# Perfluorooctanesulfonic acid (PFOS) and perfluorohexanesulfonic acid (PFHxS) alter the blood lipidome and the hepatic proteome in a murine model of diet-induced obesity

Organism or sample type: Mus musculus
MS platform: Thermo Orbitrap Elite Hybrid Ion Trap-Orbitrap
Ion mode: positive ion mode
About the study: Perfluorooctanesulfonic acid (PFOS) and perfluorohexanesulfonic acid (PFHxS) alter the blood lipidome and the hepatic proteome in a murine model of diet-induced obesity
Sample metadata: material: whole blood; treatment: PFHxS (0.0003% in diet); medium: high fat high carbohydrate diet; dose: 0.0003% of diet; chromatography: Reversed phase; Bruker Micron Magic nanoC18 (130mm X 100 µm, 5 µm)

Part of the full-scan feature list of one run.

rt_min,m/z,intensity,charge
44.00,355.556,2.6e3,-
44.00,689.199,2.3e3,-
44.05,763.197,3.2e3,-
44.05,355.397,2.7e3,-
44.05,754.173,2.2e3,-
44.23,397.274,4.9e3,-
44.23,355.401,4.0e3,-
44.23,354.745,3.2e3,-
44.23,354.741,2.7e3,-
44.26,355.333,5.3e3,-
44.26,355.506,4.7e3,-
44.26,354.667,2.5e3,-
44.26,429.473,2.3e3,-
44.26,429.725,2.2e3,-
44.26,428.491,1.8e3,-
44.33,363.250,1.4e4,-
44.33,374.080,1.3e4,-
44.33,375.077,1.0e4,-
44.33,354.660,7.3e3,-
44.33,355.410,6.6e3,-
44.33,411.133,6.5e3,-
44.33,354.701,5.9e3,-
44.33,354.609,5.4e3,-
44.33,354.786,5.4e3,-
44.33,428.545,5.1e3,-
44.33,366.373,4.4e3,-
44.33,429.536,4.4e3,-
44.33,402.021,4.3e3,-
44.33,355.391,4.2e3,-
44.33,385.177,4.2e3,-
44.33,354.801,4.2e3,-
44.33,354.770,4.2e3,-
44.33,355.481,4.2e3,-
44.33,429.636,4.2e3,-
44.33,355.597,4.0e3,-
44.33,355.534,3.8e3,-
44.33,429.586,3.6e3,-
44.33,355.475,3.6e3,3
44.33,354.591,3.6e3,-
44.33,354.674,3.2e3,-
44.33,1409.363,3.2e3,-
44.33,355.607,3.1e3,-
44.33,355.516,3.1e3,-
44.33,429.571,3.1e3,-
44.33,355.426,3.1e3,-
44.33,354.620,3.1e3,-
44.33,428.674,2.5e3,-
44.33,428.453,2.5e3,-
44.33,355.634,2.2e3,-
44.33,430.443,1.8e3,-
44.33,429.502,1.8e3,-
44.40,389.112,1.7e4,1
44.40,360.062,1.4e4,1
44.40,354.677,7.5e3,-
44.40,649.123,6.7e3,-
44.40,354.648,6.5e3,-
44.40,355.336,6.1e3,-
44.40,355.434,5.5e3,-
44.40,354.794,5.2e3,-
44.40,355.460,5.1e3,-
44.40,611.166,4.8e3,-
44.40,428.740,4.6e3,-
44.40,450.113,4.5e3,-
44.40,354.779,4.4e3,-
44.40,355.415,4.3e3,-
44.40,354.730,4.2e3,-
44.40,355.343,4.1e3,-
44.40,355.566,3.9e3,-
44.40,354.632,3.8e3,-
44.40,355.366,3.8e3,-
44.40,355.587,3.7e3,-
44.40,355.359,3.6e3,-
44.40,355.500,3.5e3,-
44.40,355.579,3.3e3,-
44.40,354.758,3.3e3,-
44.40,355.562,3.0e3,-
44.40,355.626,3.0e3,-
44.40,428.565,2.9e3,-
44.40,354.570,2.9e3,-
44.40,356.337,2.8e3,-
44.40,355.440,2.7e3,-
44.40,354.557,2.7e3,-
44.40,429.565,2.3e3,-
44.40,428.702,1.8e3,-
44.47,354.806,9.2e3,1
44.47,354.693,6.8e3,-
44.47,355.445,6.0e3,-
44.47,354.542,5.7e3,-
44.47,355.490,5.4e3,-
44.47,355.468,4.9e3,3
44.47,355.450,4.5e3,-
44.47,354.654,4.1e3,-
44.47,355.485,3.9e3,-
44.47,429.739,3.5e3,-
44.47,428.589,3.3e3,-
44.47,354.562,3.2e3,-
44.47,355.640,3.0e3,-
44.47,354.753,2.8e3,-
44.60,429.642,3.0e3,-
44.81,1153.278,1.7e4,-
44.81,832.238,1.6e4,1
44.81,692.154,1.4e4,1
44.81,1077.260,1.4e4,-
44.81,906.257,1.4e4,1
44.81,527.158,1.4e4,1
44.81,1079.260,1.1e4,-
44.81,1147.324,9.4e3,1
44.81,443.104,9.3e3,-
44.81,567.069,8.2e3,-
44.81,427.926,8.1e3,-
44.81,1072.305,7.4e3,-
44.81,478.997,5.9e3,-
44.81,577.159,5.5e3,-
44.81,508.083,4.8e3,-
44.81,354.195,4.6e3,-
44.81,433.046,4.6e3,-
44.81,683.006,4.6e3,-
44.81,1170.275,4.5e3,1
44.81,609.988,4.3e3,-
44.81,1150.322,4.1e3,-
44.81,1081.260,3.8e3,-
44.81,876.178,3.5e3,-
44.81,457.120,3.3e3,-
44.81,428.613,3.1e3,-
44.81,428.649,3.0e3,-
44.81,605.120,2.5e3,-
44.81,471.114,2.5e3,-
44.81,784.185,2.3e3,-
44.88,534.968,1.7e4,1
44.88,469.117,1.3e4,-
44.88,1146.324,7.8e3,-
44.88,1021.236,7.8e3,-
44.88,656.120,6.5e3,-
44.88,355.418,2.3e3,-
44.95,581.084,3.7e3,-
44.95,429.688,3.1e3,-
44.95,429.572,3.1e3,-
44.95,773.075,2.9e3,-
45.01,539.540,4.9e3,-
45.01,429.526,4.3e3,-
45.01,577.089,3.7e3,-
45.01,640.630,3.7e3,-
45.01,778.229,3.6e3,-
45.01,429.654,3.4e3,-
45.01,875.178,2.8e3,-
45.01,384.987,2.8e3,-
45.08,551.018,1.7e4,-
45.08,483.133,1.5e4,-
45.08,850.249,1.3e4,1
45.08,581.101,1.1e4,-
45.08,713.090,9.9e3,1
45.08,693.115,9.2e3,-
45.08,362.341,9.1e3,-
45.08,491.036,8.6e3,-
45.08,783.185,8.1e3,-
45.08,608.987,6.8e3,-
45.08,457.083,6.7e3,-
45.08,640.071,5.7e3,-
45.08,428.738,5.5e3,-
45.08,400.005,5.3e3,-
45.08,507.065,5.3e3,-
45.08,779.210,4.9e3,-
45.08,753.173,4.9e3,-
45.08,536.966,4.7e3,-
45.08,354.807,4.0e3,-
45.08,485.115,3.9e3,-
45.08,443.140,3.5e3,-
45.08,370.355,3.2e3,-
45.08,404.944,3.2e3,-
45.08,700.056,2.7e3,-
45.08,535.006,2.7e3,-
45.08,354.731,2.4e3,-
45.08,354.742,2.2e3,-
45.15,403.981,1.6e4,-
45.15,522.136,1.5e4,-
45.15,374.102,1.2e4,-
45.15,698.058,8.3e3,-
45.15,1022.238,8.2e3,-
45.15,363.022,8.0e3,-
45.15,427.921,7.7e3,-
45.15,397.117,7.7e3,-
45.15,801.159,7.3e3,-
45.15,1095.256,6.7e3,-
45.15,428.517,6.7e3,-
45.15,896.225,6.6e3,-
45.15,778.210,6.0e3,-
45.15,429.448,5.9e3,-
45.15,428.477,5.7e3,-
45.15,429.698,5.5e3,-
45.15,786.599,5.4e3,-
45.15,428.604,5.3e3,-
45.15,442.011,5.3e3,-
45.15,429.704,5.1e3,-
45.15,759.571,5.1e3,-
45.15,354.191,5.0e3,-
45.15,610.986,4.7e3,-
45.15,726.211,4.7e3,-
45.15,428.535,4.4e3,-
45.15,429.519,4.4e3,-
45.15,354.640,4.3e3,-
45.15,641.087,4.3e3,-
45.15,429.438,4.3e3,-
45.15,428.619,4.2e3,-
45.15,429.545,4.1e3,-
45.15,429.485,4.0e3,-
45.15,428.496,4.0e3,-
45.15,366.013,4.0e3,-
45.15,384.335,4.0e3,-
45.15,729.159,3.9e3,-
45.15,428.721,3.8e3,-
45.15,788.109,3.7e3,-
45.15,429.723,3.7e3,-
45.15,429.531,3.6e3,-
45.15,429.599,3.4e3,-
45.15,807.571,3.4e3,-
45.15,428.461,3.4e3,-
45.15,428.632,3.2e3,-
45.15,355.333,3.1e3,-
45.15,428.673,3.1e3,-
45.15,355.597,3.0e3,-
45.15,428.410,2.9e3,-
45.15,1169.276,2.6e3,-
45.22,429.625,5.3e3,-
45.22,429.745,4.1e3,-
45.22,429.679,3.7e3,-
45.22,429.507,3.6e3,-
45.22,429.456,3.5e3,3
45.22,428.555,3.2e3,-
45.22,473.024,2.4e3,-
45.28,428.565,5.2e3,-
45.28,354.681,3.6e3,-
45.28,428.485,2.9e3,-
45.35,428.742,2.9e3,-
45.47,365.320,5.0e3,-
45.47,428.441,2.4e3,-
45.54,576.159,1.4e4,1
45.54,562.143,8.4e3,1
45.54,513.142,7.6e3,-
45.54,1333.343,5.8e3,-
45.54,859.202,5.6e3,-
45.54,835.237,5.6e3,-
45.54,399.039,4.2e3,-
45.54,729.160,3.1e3,-
45.61,852.248,1.1e4,-
45.61,538.144,6.7e3,-
45.61,429.618,4.1e3,-
45.61,428.389,4.0e3,-
45.68,850.249,1.6e4,-
45.68,935.219,8.1e3,-
45.68,705.130,7.1e3,1
45.68,428.528,3.2e3,-
45.68,428.667,2.9e3,-
45.75,832.238,1.7e4,1
45.75,573.145,6.7e3,-
45.75,908.235,5.2e3,1
45.75,1295.362,3.7e3,-
45.75,428.688,3.2e3,-
45.81,1221.343,1.5e4,1
45.81,693.115,1.0e4,-
45.81,1075.303,7.0e3,1
45.81,1097.256,6.9e3,-
45.81,878.196,6.6e3,-
45.81,427.926,6.3e3,-
45.81,971.244,5.6e3,-
45.81,370.085,3.6e3,-
45.81,698.217,3.6e3,-
45.81,1225.340,3.3e3,-
45.81,421.993,3.0e3,-
45.81,769.132,2.9e3,-
45.81,787.128,2.5e3,-
45.88,507.083,1.5e4,-
45.88,1191.301,1.4e4,-
45.88,837.194,1.0e4,1
45.88,913.191,9.6e3,1
45.88,1081.260,8.8e3,1
45.88,745.189,7.9e3,-
45.88,714.090,5.5e3,-
45.88,678.176,5.0e3,-
45.88,1019.216,4.9e3,-
45.88,803.159,4.8e3,-
45.88,567.050,4.7e3,-
45.88,679.174,4.6e3,-
45.88,715.088,4.5e3,-
45.88,761.587,4.4e3,-
45.88,983.256,4.2e3,-
45.88,782.568,3.8e3,-
45.88,626.038,3.7e3,-
45.88,619.134,3.5e3,-
45.88,487.075,3.4e3,-
45.88,640.631,3.3e3,-
45.88,429.523,3.3e3,-
45.88,897.224,2.7e3,-
45.88,753.174,2.6e3,-
46.02,1231.294,3.5e3,-
46.02,981.276,3.4e3,-
46.02,784.583,3.0e3,-
46.09,480.205,1.5e4,1
46.09,877.197,1.3e4,-
46.09,858.203,1.3e4,-
46.09,565.053,1.2e4,1
46.09,449.096,1.2e4,-
46.09,639.071,1.1e4,-
46.09,677.175,1.0e4,-
46.09,834.236,1.0e4,-
46.09,988.211,8.2e3,1
46.09,765.154,8.0e3,-
46.09,639.628,7.8e3,-
46.09,1300.317,6.8e3,-
46.09,1336.341,6.8e3,-
46.09,766.155,6.4e3,-
46.09,801.160,5.8e3,1
46.09,536.165,4.7e3,-
46.09,839.193,4.6e3,-
46.09,786.599,4.1e3,-
46.09,807.571,3.4e3,-
46.09,529.120,3.1e3,-
46.09,1303.313,3.0e3,-
46.09,980.276,3.0e3,-
46.16,776.230,1.8e4,1
46.16,1072.304,1.7e4,1
46.16,859.181,1.7e4,1
46.16,543.135,1.6e4,-
46.16,851.250,1.6e4,-
46.16,1220.342,1.5e4,-
46.16,601.308,1.5e4,1
46.16,697.058,1.4e4,-
46.16,1223.341,1.3e4,-
46.16,686.437,1.3e4,-
46.16,1192.301,8.2e3,-
46.16,785.128,8.1e3,1
46.16,827.191,7.7e3,-
46.16,760.199,7.6e3,-
46.16,1095.255,7.5e3,1
46.16,987.209,6.9e3,-
46.16,1023.238,6.9e3,-
46.16,413.267,6.3e3,-
46.16,1098.256,6.0e3,-
46.16,767.153,5.3e3,-
46.16,982.254,5.1e3,-
46.16,531.101,5.0e3,-
46.16,493.014,4.8e3,-
46.16,746.604,4.7e3,-
46.16,853.247,4.7e3,-
46.16,945.197,4.6e3,-
46.16,545.133,4.6e3,-
46.16,788.108,4.5e3,-
46.16,541.174,4.3e3,-
46.16,1062.229,4.3e3,-
46.16,1020.216,4.1e3,-
46.16,1064.209,3.4e3,-
46.16,936.219,3.3e3,-
46.16,354.347,3.2e3,-
46.16,691.192,3.1e3,-
46.23,1170.275,4.7e3,-
46.37,1335.342,1.2e4,-
46.37,391.284,7.6e3,-
46.37,1024.214,6.7e3,-
46.37,414.056,6.6e3,-
46.37,582.102,6.1e3,-
46.37,385.117,6.0e3,-
46.37,1409.362,5.7e3,-
46.37,716.227,5.1e3,-
46.37,429.610,5.0e3,-
46.37,414.270,5.0e3,-
46.37,541.120,4.6e3,-
46.37,758.220,4.6e3,-
46.37,429.614,3.6e3,-
46.37,875.177,3.6e3,-
46.37,428.606,3.4e3,-
46.37,429.644,3.2e3,-
46.37,428.742,3.2e3,-
46.37,735.492,3.1e3,-
46.37,1057.272,3.0e3,-
46.44,496.268,7.1e3,-
46.51,428.391,3.4e3,-
46.57,544.135,6.1e3,-
46.57,365.360,4.6e3,-
46.57,929.265,4.4e3,-
46.57,429.507,2.3e3,-
46.64,381.297,1.3e4,-
46.78,552.331,1.1e4,-
46.78,471.135,3.4e3,-
46.78,428.640,2.7e3,-
46.85,529.120,5.2e3,-
46.85,429.592,3.4e3,-
46.85,428.659,3.2e3,-
46.85,429.690,3.1e3,-
46.85,428.721,2.6e3,-
46.85,736.542,1.7e3,-
46.92,571.184,1.2e4,1
46.92,914.212,9.8e3,-
46.92,491.035,8.4e3,-
46.92,721.200,7.8e3,-
46.92,450.113,7.4e3,-
46.92,768.135,5.8e3,-
46.92,417.070,5.3e3,-
46.92,691.135,4.9e3,-
46.92,1265.320,4.6e3,-
46.92,692.141,4.6e3,-
46.92,989.190,4.1e3,1
